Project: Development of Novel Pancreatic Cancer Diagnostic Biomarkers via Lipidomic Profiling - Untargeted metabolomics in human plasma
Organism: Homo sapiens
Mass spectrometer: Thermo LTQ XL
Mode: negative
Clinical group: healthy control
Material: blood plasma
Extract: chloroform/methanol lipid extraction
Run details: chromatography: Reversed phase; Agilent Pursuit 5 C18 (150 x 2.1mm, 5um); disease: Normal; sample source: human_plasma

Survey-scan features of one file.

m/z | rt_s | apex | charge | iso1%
130.9 | 850 | 2.4e4 | - | -
145.1 | 870 | 2.5e4 | - | -
139.0 | 870 | 2.5e4 | - | -
119.9 | 876 | 2.8e4 | - | -
145.1 | 885 | 2.3e4 | - | -
384.9 | 895 | 2.7e4 | - | -
139.0 | 915 | 2.4e4 | - | -
145.1 | 915 | 2.3e4 | - | -
119.9 | 919 | 2.8e4 | - | -
229.2 | 919 | 2.5e4 | - | -
384.9 | 928 | 3.1e4 | - | -
119.9 | 944 | 3.0e4 | - | -
119.9 | 960 | 2.6e4 | - | -
229.2 | 960 | 2.4e4 | - | -
139.0 | 961 | 2.7e4 | - | -
119.9 | 977 | 2.9e4 | - | -
139.0 | 977 | 2.7e4 | - | -
130.9 | 978 | 3.5e4 | - | -
229.2 | 978 | 2.7e4 | - | -
119.9 | 1018 | 6.9e4 | - | -
62.0 | 1018 | 3.4e4 | - | -
139.0 | 1019 | 4.2e4 | - | -
147.0 | 1024 | 1.2e5 | - | -
228.9 | 1024 | 2.6e4 | - | -
249.0 | 1044 | 4.0e5 | - | -
316.9 | 1044 | 1.9e5 | - | -
238.9 | 1044 | 1.1e5 | - | -
105.0 | 1044 | 7.7e4 | - | -
384.9 | 1044 | 7.4e4 | - | -
170.9 | 1044 | 5.9e4 | - | -
378.9 | 1045 | 6.7e4 | - | -
295.0 | 1046 | 1.4e5 | - | -
362.9 | 1046 | 9.0e4 | - | -
227.0 | 1049 | 3.1e5 | - | -
159.0 | 1050 | 6.2e5 | 1 | 13
288.9 | 1050 | 2.4e5 | - | -
148.9 | 1050 | 1.3e5 | - | -
273.0 | 1050 | 1.3e5 | - | -
304.9 | 1050 | 1.2e5 | - | -
216.9 | 1050 | 1.0e5 | - | -
